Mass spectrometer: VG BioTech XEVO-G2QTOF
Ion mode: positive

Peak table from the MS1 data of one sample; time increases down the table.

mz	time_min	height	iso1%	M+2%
556.253	7.72	5.8e2	-	-
552.221	7.72	1.5e3	-	-
529.226	7.72	6.3e2	-	-
1049.341	7.72	6.0e2	-	-
325.590	7.72	1.2e3	-	-
608.140	7.72	6.5e2	-	-
475.179	7.72	6.2e2	-	-
529.235	7.72	6.8e2	-	-
305.076	7.72	6.4e2	-	-
1039.409	7.72	5.3e2	51	-
1049.840	7.73	8.9e2	54	-
1059.339	7.73	8.8e2	-	-
551.160	7.73	4.9e2	-	-
552.225	7.73	1.5e3	-	-
514.205	7.73	1.4e3	-	-
305.573	7.73	6.2e2	-	-
345.602	7.73	5.8e2	-	-
308.113	7.74	6.2e2	-	-
1038.409	7.74	5.9e2	-	-
184.984	7.74	5.2e2	-	-
553.232	7.74	6.6e2	-	-
324.088	7.74	6.6e2	-	-
475.181	7.74	5.3e2	-	-
316.105	7.74	4.9e2	-	-
511.147	7.75	7.4e2	-	-
549.142	7.75	1.3e3	23	-
467.243	7.76	9.2e2	-	-
184.988	7.76	5.0e2	-	-
316.100	7.76	5.0e2	-	-
304.574	7.76	9.7e2	-	-
514.205	7.77	5.3e2	-	-
549.153	7.78	1.0e3	-	-
158.002	7.84	5.2e2	-	-
318.305	7.84	5.0e2	-	-
512.201	7.87	5.0e2	-	-
318.301	7.88	1.5e3	-	-
130.050	7.89	5.3e2	-	-
111.522	7.92	4.9e2	-	-
139.988	7.94	4.9e2	-	-
184.986	7.94	6.5e2	-	-
511.199	7.95	5.8e2	-	-
139.990	7.99	5.1e2	-	-
158.960	7.99	6.6e2	-	-
90.507	8.00	5.2e2	-	-
111.521	8.06	5.7e2	-	-
183.081	8.09	1.2e3	13	-
129.128	8.10	5.2e2	-	-
139.988	8.11	5.9e2	-	-
158.962	8.11	5.1e2	-	-
184.986	8.13	7.3e2	-	-
251.139	8.16	5.1e2	-	-
233.190	8.19	4.9e2	-	-
325.237	8.20	7.6e2	-	-
325.233	8.22	6.0e2	-	-
325.237	8.23	5.9e2	-	-
139.987	8.25	6.6e2	-	-
130.050	8.27	5.3e2	-	-
90.506	8.28	6.5e2	-	-
353.266	8.35	5.9e2	-	-
353.271	8.36	1.1e3	-	-
367.152	8.38	6.2e2	43	-
354.272	8.39	5.2e2	-	-
184.984	8.42	5.6e2	-	-
184.988	8.43	5.6e2	-	-
130.051	8.45	5.2e2	-	-
184.989	8.49	5.2e2	-	-
518.316	8.50	5.4e2	-	-
518.327	8.52	9.0e2	-	-
130.050	8.55	5.3e2	-	-
130.051	8.60	5.0e2	-	-
111.522	8.63	5.3e2	-	-
139.989	8.64	7.1e2	-	-
130.051	8.68	5.2e2	-	-
90.509	8.68	5.1e2	-	-
111.520	8.70	5.3e2	-	-
437.269	8.71	6.2e2	-	-
455.281	8.75	7.4e2	-	-
437.270	8.75	1.4e3	-	-
90.507	8.76	6.4e2	-	-
523.255	8.78	5.2e2	-	-
437.275	8.79	5.7e2	-	-
130.050	8.81	5.2e2	-	-
111.522	8.86	5.9e2	-	-
251.141	8.93	5.2e2	-	-
130.050	8.95	6.0e2	-	-
251.138	8.99	6.4e2	-	-
111.523	9.00	6.3e2	-	-
90.509	9.01	4.8e2	-	-
139.988	9.02	7.0e2	-	-
130.050	9.05	5.4e2	-	-
479.296	9.06	6.0e2	28	-
284.332	9.07	5.2e2	-	-
111.521	9.07	7.3e2	-	-
337.276	9.08	7.0e2	-	-
479.299	9.09	9.4e2	-	-
284.334	9.11	7.6e2	-	-
479.304	9.12	6.6e2	-	-
90.506	9.12	7.5e2	-	-
112.522	9.16	4.8e2	-	-
130.050	9.16	5.1e2	-	-
